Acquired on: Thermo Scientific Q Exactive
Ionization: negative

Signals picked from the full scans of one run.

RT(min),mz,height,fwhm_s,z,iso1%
11.61,334.127,1.1e5,22,-,-
11.61,116.034,8.0e4,11,-,-
11.61,266.076,7.1e4,7,-,-
11.61,124.052,6.7e4,6,-,-
11.61,225.054,6.5e4,13,-,-
11.61,307.113,5.9e4,14,-,-
11.61,543.193,5.6e4,10,-,-
11.61,185.109,5.3e4,7,-,-
11.61,376.135,5.1e4,17,-,-
11.61,455.142,5.0e4,19,-,-
11.61,206.055,4.8e4,7,-,-
11.61,75.020,4.6e4,17,-,-
11.61,232.013,4.3e4,19,-,-
11.63,164.072,4.6e5,63,-,-
11.63,156.027,4.4e5,33,-,-
11.63,370.930,2.5e5,14,-,-
11.63,201.071,2.5e5,25,-,-
11.63,232.077,2.1e5,18,-,-
11.63,130.061,1.9e5,107,-,-
11.63,130.041,1.2e5,15,-,-
11.63,182.066,1.2e5,18,-,-
11.63,151.059,1.1e5,24,-,-
11.63,325.184,1.1e5,33,-,-
11.63,567.233,1.0e5,28,-,-
11.63,265.148,9.7e4,26,-,-
11.63,195.051,9.4e4,28,-,-
11.63,413.116,8.2e4,26,-,-
11.63,372.160,7.2e4,11,-,-
11.63,261.092,7.1e4,10,-,-
11.63,147.048,6.0e4,17,-,-
11.63,316.121,6.0e4,10,-,-
11.63,358.113,5.6e4,15,-,-
11.65,123.004,3.0e5,17,-,-
11.65,239.077,3.0e5,19,-,-
11.65,105.003,2.5e5,17,-,-
11.65,104.062,2.5e5,19,-,-
11.65,183.993,1.9e5,14,-,-
11.65,148.996,1.7e5,17,-,-
11.65,116.032,1.7e5,27,-,-
11.65,86.051,1.6e5,17,-,-
11.65,134.895,1.5e5,7,-,-
11.65,222.943,1.4e5,7,-,-
11.65,215.033,1.3e5,8,-,-
11.65,116.972,1.3e5,8,-,-
11.65,219.046,1.3e5,7,-,-
11.65,225.054,1.1e5,7,-,-
11.65,165.059,1.0e5,19,-,-
11.65,136.001,7.8e4,17,-,-
11.65,275.108,6.9e4,11,-,-
11.65,243.972,6.9e4,14,-,-
11.65,138.056,6.7e4,14,-,-
11.65,513.184,6.3e4,7,-,-
11.65,89.992,5.5e4,10,-,-
11.68,309.132,4.0e5,17,-,-
11.68,135.048,3.8e5,22,-,-
11.68,371.391,2.4e5,8,-,-
11.68,365.140,2.4e5,18,-,-
11.68,88.039,2.2e5,18,-,-
11.68,370.934,2.2e5,11,-,-
11.68,113.024,1.8e5,22,-,-
11.68,71.013,1.8e5,29,-,-
11.68,158.034,1.7e5,38,-,-
11.68,116.112,1.2e5,20,-,-
11.68,619.244,8.8e4,11,-,-
11.68,365.147,7.5e4,13,-,-
11.68,343.065,7.3e4,17,-,-
11.68,95.976,7.0e4,34,-,-
11.68,248.198,5.6e4,18,-,-
11.70,117.033,3.9e5,21,-,-
11.70,377.139,3.7e5,28,-,-
11.70,102.046,3.6e5,18,-,-
11.70,77.015,3.4e5,18,-,-
11.70,211.073,3.1e5,21,-,-
11.70,110.045,2.7e5,15,-,-
11.70,243.091,2.6e5,21,-,-
11.70,316.171,2.5e5,21,-,-
11.70,186.077,2.3e5,21,-,-
11.70,317.118,1.9e5,26,-,-
11.70,148.044,1.9e5,48,-,-
11.70,221.157,1.9e5,21,-,-
11.70,433.160,1.8e5,13,-,-
11.70,430.177,1.7e5,13,-,-
11.70,121.033,1.4e5,19,-,-
11.70,168.070,8.3e4,7,-,-
11.70,230.078,7.0e4,22,-,-
11.70,339.200,6.8e4,21,-,-
11.70,397.156,6.5e4,15,-,-
11.70,228.063,5.9e4,6,-,-
11.70,353.149,5.7e4,7,-,-
11.70,350.155,5.6e4,21,-,-
11.72,393.142,4.6e5,28,-,-
11.72,229.066,4.2e5,17,-,-
11.72,153.059,3.4e5,21,-,-
11.72,369.153,3.3e5,18,-,-
11.72,373.125,2.9e5,26,-,-
11.72,371.387,2.7e5,18,-,-
11.72,379.380,2.6e5,26,-,-
11.72,205.051,2.5e5,32,-,-
11.72,278.118,1.5e5,14,-,-
11.72,116.031,1.1e5,13,-,-
11.72,210.076,1.0e5,11,-,-
11.72,331.114,1.0e5,8,-,-
11.72,143.035,9.5e4,10,-,-
11.72,326.097,8.7e4,22,-,-
11.72,116.025,7.8e4,19,-,-
11.72,156.066,7.8e4,24,-,-
11.72,343.074,7.2e4,29,-,-
11.72,378.383,6.4e4,26,-,-
11.72,377.913,6.4e4,29,-,-
11.72,121.042,4.7e4,15,-,-
11.75,118.000,4.4e5,14,-,-
11.75,564.225,4.1e5,29,-,-
11.75,120.057,3.2e5,22,-,-
11.75,166.996,2.9e5,17,1,15
11.75,378.908,2.7e5,8,-,-
11.75,125.052,1.8e5,13,-,-
11.75,99.027,1.6e5,21,-,-
11.75,107.042,1.5e5,10,-,-
11.75,228.082,1.4e5,19,-,-
11.75,161.045,1.3e5,24,-,-
11.75,327.088,1.1e5,28,-,-
11.75,376.142,9.4e4,28,-,-
11.75,392.138,9.4e4,13,-,-
11.75,308.129,6.0e4,17,-,-
11.75,154.001,5.0e4,11,-,-
11.77,563.230,1.2e5,20,-,-
11.77,297.153,6.7e4,29,-,-
11.77,372.129,6.6e4,29,-,-
11.77,144.027,5.4e4,29,-,-
11.77,211.000,4.8e4,61,-,-
11.79,152.055,9.2e4,19,-,-
11.79,164.035,3.9e4,17,-,-
11.79,199.097,3.9e4,21,-,-
11.79,106.014,3.8e4,10,-,-
11.81,112.052,2.4e5,6,-,-
11.81,378.912,2.2e5,14,-,-
11.81,380.153,1.3e5,28,-,-
11.81,183.994,8.4e4,6,-,-
11.81,114.056,7.7e4,25,-,-
11.81,158.127,6.6e4,81,-,-
11.81,147.039,4.8e4,18,-,-
11.84,331.097,6.2e4,11,-,-
11.84,128.072,5.9e4,151,-,-
11.84,94.030,5.9e4,80,-,-
11.84,461.149,5.4e4,13,-,-
11.84,202.049,5.0e4,63,-,-
11.84,566.234,4.7e4,13,-,-
11.84,305.023,4.0e4,23,-,-
11.84,390.294,4.0e4,29,-,-
11.86,379.384,2.1e5,17,-,-
11.86,262.123,1.2e5,11,-,-
11.86,141.071,9.4e4,11,-,-
11.86,130.135,9.3e4,11,-,-
11.86,322.144,7.5e4,8,-,-
11.86,120.987,5.4e4,13,-,-
11.86,134.036,5.4e4,29,-,-
11.86,128.005,5.2e4,45,-,-
11.86,99.009,4.9e4,20,-,-
11.86,378.386,4.4e4,14,-,-
11.88,289.050,2.4e5,39,-,-
11.88,152.047,4.6e4,32,-,-
11.91,183.060,8.5e4,37,-,-
11.91,283.998,5.2e4,11,-,-
11.91,288.054,4.9e4,13,-,-
11.93,227.087,3.9e5,206,-,-
11.93,112.052,2.3e5,74,-,-
11.93,367.027,6.2e4,11,-,-
11.93,377.130,5.7e4,10,-,-
11.93,225.027,4.2e4,20,-,-
11.96,140.963,9.6e4,19,-,-
11.96,212.068,5.6e4,42,-,-
11.98,244.113,3.4e5,27,-,-
11.98,130.040,9.9e4,13,-,-
11.98,94.005,7.5e4,66,-,-
11.98,94.951,5.4e4,25,-,-
12.00,74.016,5.1e4,44,-,-
12.05,102.056,7.8e4,19,-,-
12.08,141.070,1.1e5,130,-,-
12.10,160.025,6.0e4,13,-,-
12.10,103.037,4.9e4,19,-,-
12.13,140.964,6.5e4,10,-,-
12.13,186.104,5.2e4,70,-,-
12.13,261.067,4.0e4,37,-,-
12.20,162.068,8.7e4,15,-,-
12.22,106.041,2.0e5,61,-,-
12.22,285.121,7.1e4,15,-,-
12.22,102.970,4.8e4,22,-,-
12.22,368.127,4.2e4,15,-,-
12.30,95.010,5.8e4,42,-,-
12.35,176.984,7.6e4,62,-,-
12.35,130.040,7.4e4,10,-,-
12.35,116.032,6.1e4,28,-,-
12.42,97.041,4.3e4,12,-,-
12.44,115.051,3.2e5,10,1,5
12.54,123.989,6.3e4,59,-,-
12.59,140.964,8.9e4,24,-,-
12.59,112.937,8.0e4,12,-,-
12.62,96.977,1.3e5,74,-,-
12.64,112.986,2.1e5,324,-,-
12.64,144.975,6.4e4,47,-,-
